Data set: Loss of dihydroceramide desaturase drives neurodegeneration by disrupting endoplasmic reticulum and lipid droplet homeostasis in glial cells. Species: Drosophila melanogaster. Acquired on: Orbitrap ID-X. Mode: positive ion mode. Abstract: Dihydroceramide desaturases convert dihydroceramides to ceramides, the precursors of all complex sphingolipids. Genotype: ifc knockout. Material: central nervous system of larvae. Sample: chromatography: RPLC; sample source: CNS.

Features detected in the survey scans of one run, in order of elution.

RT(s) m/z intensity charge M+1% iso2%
1043 599.465 2.0e5 1 58 14
1043 754.619 1.2e5 1 47 -
1045 418.881 4.9e4 - - -
1045 220.935 1.3e5 - - -
1046 481.889 3.9e4 - - -
1047 747.609 7.2e4 - - -
1047 253.239 4.6e4 - - -
1047 440.863 3.9e4 - - -
1047 242.917 1.1e5 - - -
1048 746.606 1.4e5 - - -
1048 608.525 1.3e5 1 41 -
1048 225.207 8.3e4 1 12 -
1049 613.480 4.0e4 - - -
1050 690.603 1.7e5 1 44 10
1050 704.619 4.5e4 1 47 -
1051 661.551 6.6e4 1 49 -
1051 753.604 6.0e4 1 24 -
1051 647.536 7.5e4 1 35 -
1051 691.487 5.8e4 1 56 -
1051 676.587 4.0e4 1 42 -
1052 752.601 1.3e5 - - -
1052 1070.642 4.1e4 1 80 -
1053 754.536 1.0e5 1 50 -
1054 1040.315 2.3e5 1 82 -
1054 776.518 5.0e4 - - -
1054 705.519 4.5e4 - - -
1054 1027.322 9.8e4 1 87 71
1054 264.899 4.3e4 - - -
1055 1039.314 2.1e5 - - -
1055 1042.313 1.2e5 1 50 26
1055 865.267 1.1e5 1 72 48
1055 524.910 6.3e4 2 71 -
1055 1026.325 5.3e4 - - -
1056 891.277 1.2e5 1 69 62
1056 864.266 1.7e5 - - -
1056 1048.813 6.5e4 - - -
1057 1049.816 4.3e4 1 37 -
1058 450.431 1.0e5 1 33 -
1058 641.655 9.2e4 1 41 -
1058 640.662 8.7e4 - - -
1058 327.895 6.5e4 - - -
1058 627.640 1.1e5 1 65 15
1058 522.525 7.5e4 - - -
1058 760.463 6.6e4 1 51 -
1058 585.593 6.3e4 1 32 -
1059 762.601 2.1e5 1 57 14
1059 770.569 1.5e5 1 48 14
1059 610.624 1.2e5 1 41 11
1059 584.573 9.4e4 - - -
1059 679.547 5.4e4 - - -
1059 684.614 4.8e4 1 51 -
1059 581.573 7.3e4 - - -
1060 702.543 1.5e5 1 44 -
1060 678.543 1.4e5 - - -
1060 626.647 1.2e5 - - -
1060 539.542 9.4e4 - - -
1060 559.517 1.7e5 1 38 10
1060 584.600 5.0e4 - - -
1061 288.922 5.3e4 - - -
1062 255.945 3.9e4 - - -
1063 691.487 6.5e4 - - -
1064 710.593 1.1e5 1 42 -
1064 738.624 7.4e4 1 48 -
1064 513.843 7.3e4 - - -
1064 379.014 6.2e4 - - -
1065 537.395 2.6e5 1 35 -
1065 532.439 2.1e5 1 35 7
1065 515.413 1.8e5 1 32 -
1065 602.518 1.1e5 1 37 -
1065 596.592 5.3e4 - - -
1066 573.466 5.0e4 1 33 -
1066 895.575 5.0e4 1 51 -
1066 578.660 4.0e4 - - -
1067 635.544 4.2e4 - - -
1068 810.598 2.5e5 1 46 13
1068 595.588 1.1e5 - - -
1068 379.014 5.3e4 - - -
1068 947.471 3.9e4 - - -
1068 834.504 1.0e5 - - -
1068 639.496 4.8e4 1 42 -
1068 924.486 9.7e4 - - -
1068 764.496 7.5e4 - - -
1068 895.470 4.2e4 - - -
1069 1409.112 2.3e5 1 55 -
1069 792.667 1.8e5 1 26 -
1069 634.540 1.2e5 - - -
1069 1431.094 1.2e5 1 48 17
1069 902.504 1.2e5 1 56 19
1069 880.522 9.2e4 - - -
1069 1453.076 6.7e4 - - -
1069 968.450 4.3e4 - - -
1069 806.682 1.6e5 - - -
1069 742.514 1.0e5 1 48 -
1069 816.510 8.3e4 1 51 -
1070 810.493 1.2e5 1 39 10
1070 806.481 5.1e4 1 37 38
1070 1492.166 4.4e4 - - -
1070 940.452 4.1e4 - - -
1070 1408.109 2.5e5 - - -
1070 788.511 1.5e5 1 43 12
1070 1430.091 1.2e5 - - -
1070 946.468 7.7e4 - - -
1070 827.483 7.6e4 1 42 18
1070 1452.072 6.7e4 - - -
1070 805.500 6.3e4 1 50 -
1070 777.648 5.4e4 1 43 -
1070 925.489 4.5e4 - - -
1070 1474.055 4.3e4 1 81 48
1070 833.500 2.2e5 - - -
1070 811.518 7.2e4 1 42 -
1070 918.476 5.9e4 - - -
1070 807.686 4.7e4 - - -
1071 878.480 4.4e4 - - -
1071 730.573 6.5e4 - - -
1072 379.014 5.9e4 - - -
1072 550.483 5.8e4 1 34 -
1073 578.514 9.5e4 1 35 -
1073 840.572 6.2e4 1 60 -
1073 543.342 5.3e4 - - -
1073 555.438 3.9e4 - - -
1075 750.541 4.5e4 - - -
1075 712.608 4.6e4 - - -
1077 801.264 1.0e5 1 61 38
1077 742.536 6.1e4 1 42 -
1077 379.014 6.0e4 - - -
1077 684.577 4.3e4 - - -
1077 774.253 1.8e5 1 76 49
1079 327.895 4.3e4 3 45 -
1081 972.483 6.7e4 1 48 -
1081 859.516 1.8e5 1 39 15
1081 836.508 7.9e4 - - -
1081 950.501 7.2e4 - - -
1081 928.520 6.9e4 - - -
1081 853.503 5.6e4 1 49 -
1081 605.534 4.8e4 - - -
1081 837.533 4.7e4 1 53 -
1081 511.847 4.4e4 - - -
1081 581.454 4.4e4 1 43 -
1081 790.512 4.4e4 1 62 -
1081 944.491 4.1e4 1 48 -
1082 576.499 7.7e4 1 40 -
1082 1483.125 5.1e4 1 50 -
1082 842.525 6.3e4 - - -
1082 766.553 4.5e4 1 52 -
1082 906.538 4.2e4 1 70 -
1082 1460.140 1.3e5 1 97 48
1082 604.530 1.2e5 - - -
1082 929.523 4.8e4 - - -
1082 837.512 4.3e4 - - -
1083 817.679 2.7e5 1 57 15
1083 568.566 1.5e5 1 42 -
1083 768.531 6.7e4 - - -
1083 831.695 2.3e5 1 64 -
1083 814.526 8.6e4 1 56 -
1083 1482.121 5.1e4 - - -
1084 589.555 2.0e5 1 50 11
1084 1498.116 1.3e5 1 105 -
1084 710.593 4.6e4 - - -
1084 513.843 2.5e5 1 15 -
1084 481.889 1.2e5 - - -
1084 573.900 6.8e4 - - -
1084 835.680 6.4e4 - - -
1084 531.853 6.2e4 - - -
1084 688.609 4.7e4 1 44 -
1084 495.941 4.6e4 - - -
1084 923.536 4.5e4 - - -
1084 531.408 4.3e4 - - -
1084 792.539 9.6e4 1 19 -
1084 531.351 4.6e4 - - -
1085 831.523 8.6e4 1 25 -
1085 502.316 6.8e4 - - -
1085 819.658 5.7e4 1 60 -
1085 572.395 4.4e4 - - -
1085 820.496 4.1e4 - - -
1085 944.514 9.3e4 1 56 -
1085 847.512 7.5e4 - - -
1085 988.478 6.3e4 - - -
1085 814.637 4.0e4 - - -
1085 852.503 1.1e5 - - -
1085 738.624 7.6e4 - - -
1085 736.645 4.4e4 - - -
1086 830.521 1.9e5 - - -
1086 784.524 1.4e5 1 42 19
1086 842.671 5.8e4 1 60 -
1086 858.520 9.8e4 - - -
1086 922.533 8.7e4 - - -
1086 694.598 7.8e4 - - -
1086 869.494 6.4e4 1 50 -
1086 937.480 4.6e4 1 49 -
1086 920.491 4.2e4 - - -
1087 666.567 1.1e5 1 57 -
1087 806.507 7.4e4 - - -
1087 875.510 2.0e5 1 44 -
1087 966.496 7.3e4 1 50 -
1087 695.601 4.0e4 - - -
1088 853.529 1.3e5 1 47 -
1088 960.486 5.3e4 1 50 -
1088 848.492 4.7e4 1 54 -
1088 1024.619 4.4e4 1 60 -
1090 773.588 1.5e5 1 33 -
